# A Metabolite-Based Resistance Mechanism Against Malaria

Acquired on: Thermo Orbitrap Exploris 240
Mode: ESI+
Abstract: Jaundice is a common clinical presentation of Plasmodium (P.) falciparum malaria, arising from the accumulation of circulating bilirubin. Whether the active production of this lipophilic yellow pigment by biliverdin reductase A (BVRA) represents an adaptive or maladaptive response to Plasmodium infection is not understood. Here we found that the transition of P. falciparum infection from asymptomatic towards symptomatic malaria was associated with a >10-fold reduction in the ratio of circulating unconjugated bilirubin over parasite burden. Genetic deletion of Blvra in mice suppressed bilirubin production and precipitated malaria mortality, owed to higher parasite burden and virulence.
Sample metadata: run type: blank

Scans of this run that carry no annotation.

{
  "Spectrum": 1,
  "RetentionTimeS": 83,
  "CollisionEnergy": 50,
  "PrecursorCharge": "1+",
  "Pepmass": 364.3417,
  "Mz": [52.2144,63.1352,64.2755,66.0922,85.0102,212.7538],
  "i": [999,705,828,779,730,672]
}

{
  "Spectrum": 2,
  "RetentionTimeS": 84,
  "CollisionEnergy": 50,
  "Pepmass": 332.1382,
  "Mz": [58.0651,91.0541,240.2684],
  "i": [380,999,241]
}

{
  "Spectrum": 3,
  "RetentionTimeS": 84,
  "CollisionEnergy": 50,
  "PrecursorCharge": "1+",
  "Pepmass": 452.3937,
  "Mz": [89.0597,133.0855,189.9296,190.9171],
  "i": [999,727,682,648]
}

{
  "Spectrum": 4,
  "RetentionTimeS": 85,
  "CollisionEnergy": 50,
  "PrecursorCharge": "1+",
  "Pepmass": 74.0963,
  "Mz": [46.0651,74.0964],
  "i": [110,999]
}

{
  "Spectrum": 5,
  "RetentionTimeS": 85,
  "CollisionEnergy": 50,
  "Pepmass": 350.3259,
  "Mz": [61.8952,69.0688,115.9261,207.1053,326.8667],
  "i": [915,948,978,999,967]
}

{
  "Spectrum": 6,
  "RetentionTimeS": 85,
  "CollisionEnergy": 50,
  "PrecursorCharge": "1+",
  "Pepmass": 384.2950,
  "Mz": [59.0492,90.6080,95.8658,104.2341,105.3438,129.9502,228.4240],
  "i": [999,398,408,454,435,565,535]
}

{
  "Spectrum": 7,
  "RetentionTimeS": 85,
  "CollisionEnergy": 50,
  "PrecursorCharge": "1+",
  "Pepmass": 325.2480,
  "Mz": [52.0799,56.8939,62.8699,77.3439,116.3886,121.4540,154.1224,196.4604],
  "i": [336,350,385,389,349,322,999,376]
}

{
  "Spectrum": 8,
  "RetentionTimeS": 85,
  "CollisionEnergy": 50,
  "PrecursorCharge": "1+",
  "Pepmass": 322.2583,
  "Mz": [71.6503,76.2825,116.0417,305.0883],
  "i": [939,930,843,999]
}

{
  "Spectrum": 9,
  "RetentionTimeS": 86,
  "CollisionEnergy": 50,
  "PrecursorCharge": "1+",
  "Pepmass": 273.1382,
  "Mz": [167.0721,180.0818,234.2136,273.1347],
  "i": [614,999,378,988]
}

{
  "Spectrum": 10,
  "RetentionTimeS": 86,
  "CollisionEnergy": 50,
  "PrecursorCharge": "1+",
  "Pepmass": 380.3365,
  "Mz": [117.4421,295.1162,337.0283],
  "i": [973,987,999]
}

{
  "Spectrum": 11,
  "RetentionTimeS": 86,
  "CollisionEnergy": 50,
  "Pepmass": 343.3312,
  "Mz": [53.0821,66.6694,129.0131,177.7132],
  "i": [999,859,955,946]
}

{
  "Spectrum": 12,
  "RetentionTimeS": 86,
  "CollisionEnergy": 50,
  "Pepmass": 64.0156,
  "Mz": [43.9526,44.4941,48.7100,62.3747],
  "i": [733,999,689,887]
}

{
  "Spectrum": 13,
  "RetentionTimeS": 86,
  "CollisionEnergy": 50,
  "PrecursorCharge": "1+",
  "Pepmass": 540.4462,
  "Mz": [64.0486,111.9143,130.0053,351.1815,486.0487],
  "i": [863,999,879,941,925]
}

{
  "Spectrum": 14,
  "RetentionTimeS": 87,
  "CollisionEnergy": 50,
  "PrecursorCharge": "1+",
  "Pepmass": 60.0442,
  "Mz": [43.0178,60.0443],
  "i": [354,999]
}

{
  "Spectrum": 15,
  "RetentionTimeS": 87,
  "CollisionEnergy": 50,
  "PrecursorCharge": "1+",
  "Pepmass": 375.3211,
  "Mz": [83.8827,101.5321,156.3260,197.7005,200.3882],
  "i": [710,782,780,999,782]
}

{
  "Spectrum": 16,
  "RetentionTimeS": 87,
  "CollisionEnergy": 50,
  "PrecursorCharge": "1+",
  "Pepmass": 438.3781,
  "Mz": [50.6904,52.2432,57.1695,68.4739,89.0600,210.4006],
  "i": [482,415,435,423,999,410]
}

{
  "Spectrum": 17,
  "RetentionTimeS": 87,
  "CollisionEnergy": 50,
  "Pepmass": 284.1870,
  "Mz": [89.0596,126.8938,181.1043,239.1495],
  "i": [999,189,187,440]
}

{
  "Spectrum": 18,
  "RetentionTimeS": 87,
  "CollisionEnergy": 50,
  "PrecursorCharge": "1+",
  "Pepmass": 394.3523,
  "Mz": [89.0599,148.0244,158.9455,193.0003,323.2561,394.3485],
  "i": [884,565,552,621,948,999]
}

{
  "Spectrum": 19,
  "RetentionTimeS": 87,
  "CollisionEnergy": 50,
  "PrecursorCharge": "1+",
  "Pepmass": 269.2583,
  "Mz": [55.8688,93.7007,108.2885,128.5097,269.2580],
  "i": [617,679,674,658,999]
}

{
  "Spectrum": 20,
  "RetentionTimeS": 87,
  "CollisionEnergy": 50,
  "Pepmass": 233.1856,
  "Mz": [50.4081,51.9025,60.1403,64.0537,72.8474,76.1504],
  "i": [999,848,800,934,924,860]
}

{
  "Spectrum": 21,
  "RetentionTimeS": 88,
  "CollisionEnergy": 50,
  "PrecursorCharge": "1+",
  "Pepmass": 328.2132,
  "Mz": [50.0839,58.3174,60.1833,60.9871,88.6846,217.6024],
  "i": [999,941,850,890,908,920]
}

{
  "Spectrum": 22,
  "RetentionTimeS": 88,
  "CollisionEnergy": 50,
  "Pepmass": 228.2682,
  "Mz": [60.0809,67.0541,81.0702,175.1466,189.8360,228.2700],
  "i": [202,367,270,234,221,999]
}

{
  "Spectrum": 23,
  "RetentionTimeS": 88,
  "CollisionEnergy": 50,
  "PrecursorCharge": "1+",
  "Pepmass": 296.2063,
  "Mz": [89.0609,272.9301,283.6970,287.0990],
  "i": [873,896,896,999]
}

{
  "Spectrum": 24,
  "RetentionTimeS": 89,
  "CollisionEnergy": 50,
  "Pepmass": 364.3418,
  "Mz": [65.0813,69.6646,70.1135,113.2683,136.1601,234.9534],
  "i": [903,996,866,999,818,877]
}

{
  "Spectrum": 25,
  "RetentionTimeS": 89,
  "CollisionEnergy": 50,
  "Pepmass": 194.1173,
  "Mz": [87.0129,107.0492,135.0443,194.1179],
  "i": [248,381,999,703]
}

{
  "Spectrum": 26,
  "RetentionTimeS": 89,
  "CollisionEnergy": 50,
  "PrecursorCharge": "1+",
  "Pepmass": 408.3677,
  "Mz": [78.1736,87.4539,115.7970,175.2084],
  "i": [999,889,959,779]
}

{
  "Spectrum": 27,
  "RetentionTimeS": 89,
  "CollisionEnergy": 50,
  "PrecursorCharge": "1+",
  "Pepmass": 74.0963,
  "Mz": [46.0651,74.0964],
  "i": [114,999]
}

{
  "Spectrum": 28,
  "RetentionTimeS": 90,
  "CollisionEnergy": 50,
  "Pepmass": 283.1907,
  "Mz": [69.9903,89.0600,89.1917,97.0967],
  "i": [308,999,314,264]
}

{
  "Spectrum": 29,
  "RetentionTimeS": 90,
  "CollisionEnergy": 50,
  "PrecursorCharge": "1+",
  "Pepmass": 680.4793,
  "Mz": [72.9624,72.9679,276.8997,617.9886],
  "i": [760,859,918,999]
}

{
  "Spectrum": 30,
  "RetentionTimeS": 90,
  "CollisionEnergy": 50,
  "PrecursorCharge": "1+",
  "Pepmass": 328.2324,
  "Mz": [74.0573,93.8865,94.8634,101.0531,110.9674,170.1415,321.3652],
  "i": [783,999,822,793,781,899,967]
}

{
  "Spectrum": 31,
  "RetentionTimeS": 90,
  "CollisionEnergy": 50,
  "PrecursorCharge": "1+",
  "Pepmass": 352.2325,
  "Mz": [95.2975,96.5088,99.9165,179.5348,185.9960],
  "i": [814,999,998,999,879]
}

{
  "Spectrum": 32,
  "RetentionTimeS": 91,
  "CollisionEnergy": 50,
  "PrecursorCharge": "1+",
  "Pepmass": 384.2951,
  "Mz": [59.0491,60.7625,81.6047,94.3330,147.6816,214.1803,228.4149],
  "i": [999,725,697,637,664,623,837]
}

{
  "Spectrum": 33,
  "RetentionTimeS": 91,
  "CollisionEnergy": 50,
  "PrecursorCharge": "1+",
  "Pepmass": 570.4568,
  "Mz": [83.0304,89.0600,164.9635,191.1425],
  "i": [693,999,603,599]
}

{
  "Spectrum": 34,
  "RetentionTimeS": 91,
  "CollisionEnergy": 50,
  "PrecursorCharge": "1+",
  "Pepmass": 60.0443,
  "Mz": [43.0178,60.0443],
  "i": [323,999]
}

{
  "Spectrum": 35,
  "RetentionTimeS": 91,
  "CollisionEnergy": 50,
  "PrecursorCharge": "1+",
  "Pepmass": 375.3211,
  "Mz": [53.9069,54.9491,153.1932,369.2966],
  "i": [807,885,820,999]
}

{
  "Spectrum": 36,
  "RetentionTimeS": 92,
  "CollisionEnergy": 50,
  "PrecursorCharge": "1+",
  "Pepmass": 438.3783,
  "Mz": [73.7578,89.0598,102.4548,103.2178,163.1649,184.7411,228.1088],
  "i": [524,999,356,430,425,500,413]
}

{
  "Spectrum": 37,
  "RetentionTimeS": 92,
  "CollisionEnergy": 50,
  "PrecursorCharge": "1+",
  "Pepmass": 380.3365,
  "Mz": [55.9600,59.5359,71.4675,78.6087,83.1410,84.2886,89.0601,187.5900,221.7087,261.3171],
  "i": [999,902,742,738,829,855,845,776,761,865]
}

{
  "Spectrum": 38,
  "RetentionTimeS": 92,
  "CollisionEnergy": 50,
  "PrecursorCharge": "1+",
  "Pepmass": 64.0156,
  "Mz": [51.1400],
  "i": [999]
}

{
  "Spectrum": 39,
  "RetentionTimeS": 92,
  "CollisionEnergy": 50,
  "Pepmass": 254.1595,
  "Mz": [83.6322,168.1521,184.1041],
  "i": [999,980,898]
}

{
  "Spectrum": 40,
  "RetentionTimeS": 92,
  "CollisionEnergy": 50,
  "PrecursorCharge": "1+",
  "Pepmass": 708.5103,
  "Mz": [153.0702,251.0479,327.0781,383.1409,439.2034,495.2661,551.3280,554.0311,607.3868,663.4637],
  "i": [49,138,871,589,673,999,864,73,369,65]
}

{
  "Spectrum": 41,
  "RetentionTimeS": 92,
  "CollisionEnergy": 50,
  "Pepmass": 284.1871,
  "Mz": [60.6868,67.1109,74.4337,77.2218,78.1207,89.0595,90.0128,100.3122,113.3481,245.6360],
  "i": [626,599,639,597,571,999,711,594,544,635]
}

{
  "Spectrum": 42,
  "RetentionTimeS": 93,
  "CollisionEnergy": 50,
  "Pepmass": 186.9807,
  "Mz": [52.3829,52.4352,59.2002,65.6783,66.1473,70.3007,106.1503,117.6087,119.9751],
  "i": [599,685,625,655,694,726,629,615,999]
}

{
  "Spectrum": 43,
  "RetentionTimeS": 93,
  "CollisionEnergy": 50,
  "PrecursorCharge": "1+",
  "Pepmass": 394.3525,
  "Mz": [58.9501,62.0598,89.0597,206.9701,278.0670,323.2583,394.3480],
  "i": [500,419,683,491,487,776,999]
}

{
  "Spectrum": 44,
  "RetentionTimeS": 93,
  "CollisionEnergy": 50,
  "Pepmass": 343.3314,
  "Mz": [90.0773,121.0358,177.9870,225.9099],
  "i": [999,865,903,799]
}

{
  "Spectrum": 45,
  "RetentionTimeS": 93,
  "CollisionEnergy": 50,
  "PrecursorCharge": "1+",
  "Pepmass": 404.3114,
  "Mz": [67.0790,71.8949,92.0961,95.1055,184.0897,301.0527],
  "i": [850,889,893,922,990,999]
}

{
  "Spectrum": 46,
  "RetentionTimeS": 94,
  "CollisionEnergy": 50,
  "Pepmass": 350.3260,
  "Mz": [66.6981,83.0222,168.7030,228.4359],
  "i": [839,999,805,890]
}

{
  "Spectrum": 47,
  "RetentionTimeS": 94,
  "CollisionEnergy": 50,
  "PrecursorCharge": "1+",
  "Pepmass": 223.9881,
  "Mz": [73.4005,78.2634,82.9391,85.2993,99.1371,137.9650],
  "i": [918,951,839,808,999,922]
}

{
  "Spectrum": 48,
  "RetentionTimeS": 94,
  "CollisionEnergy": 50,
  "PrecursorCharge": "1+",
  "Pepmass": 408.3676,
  "Mz": [56.9185,57.7164,71.4506,73.9267,89.0605,93.8192,105.7884,128.4638,153.6745,181.5319],
  "i": [875,919,909,856,999,866,949,977,889,892]
}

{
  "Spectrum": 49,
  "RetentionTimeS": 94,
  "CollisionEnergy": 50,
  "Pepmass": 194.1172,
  "Mz": [128.0247,135.0441,148.1115,176.1087,194.1177],
  "i": [226,999,246,210,737]
}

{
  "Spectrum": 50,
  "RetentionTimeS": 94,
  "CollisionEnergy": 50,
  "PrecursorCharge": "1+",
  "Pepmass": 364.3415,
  "Mz": [52.8960,120.8634,124.0865,132.0636,261.8986],
  "i": [829,807,919,839,999]
}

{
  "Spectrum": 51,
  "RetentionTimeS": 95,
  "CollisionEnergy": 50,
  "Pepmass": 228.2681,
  "Mz": [60.0807,67.0541,75.8905,81.0699,95.0858,149.0327,219.0581,228.2701],
  "i": [733,906,487,999,906,524,511,760]
}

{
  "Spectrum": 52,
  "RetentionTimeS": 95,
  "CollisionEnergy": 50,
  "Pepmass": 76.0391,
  "Mz": [41.1234,49.7474,76.0395],
  "i": [253,210,999]
}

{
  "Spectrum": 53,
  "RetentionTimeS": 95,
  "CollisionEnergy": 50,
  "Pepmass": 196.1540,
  "Mz": [49.8745,75.8047,94.5250,96.5012,102.1272,144.3415,188.0503],
  "i": [847,922,782,785,776,787,999]
}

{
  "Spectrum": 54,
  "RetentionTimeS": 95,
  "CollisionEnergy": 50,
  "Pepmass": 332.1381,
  "Mz": [58.0650,91.0541,240.2682],
  "i": [346,999,219]
}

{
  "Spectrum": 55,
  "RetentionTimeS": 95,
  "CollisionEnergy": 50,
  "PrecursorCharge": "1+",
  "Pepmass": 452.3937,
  "Mz": [89.0600,227.2520,276.1252,332.6537],
  "i": [999,357,342,402]
}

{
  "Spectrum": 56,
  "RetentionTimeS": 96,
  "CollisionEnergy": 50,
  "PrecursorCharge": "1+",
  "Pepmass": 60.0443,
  "Mz": [43.0178,60.0443],
  "i": [360,999]
}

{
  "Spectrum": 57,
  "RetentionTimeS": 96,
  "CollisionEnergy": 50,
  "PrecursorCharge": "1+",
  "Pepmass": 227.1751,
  "Mz": [55.4165,60.3326,71.8660,87.0731],
  "i": [991,862,999,808]
}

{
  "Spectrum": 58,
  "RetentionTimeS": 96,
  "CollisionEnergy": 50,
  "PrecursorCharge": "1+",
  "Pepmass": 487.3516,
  "Mz": [131.0186,238.7703,292.7350,346.3334],
  "i": [533,484,561,999]
}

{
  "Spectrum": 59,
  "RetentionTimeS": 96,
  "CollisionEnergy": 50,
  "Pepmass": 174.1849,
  "Mz": [45.4142,52.8733,69.6227,118.0684,174.1868],
  "i": [759,691,728,741,999]
}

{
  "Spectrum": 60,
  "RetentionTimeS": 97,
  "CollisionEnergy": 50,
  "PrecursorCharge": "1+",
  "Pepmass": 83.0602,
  "Mz": [42.0338,83.0604],
  "i": [999,215]
}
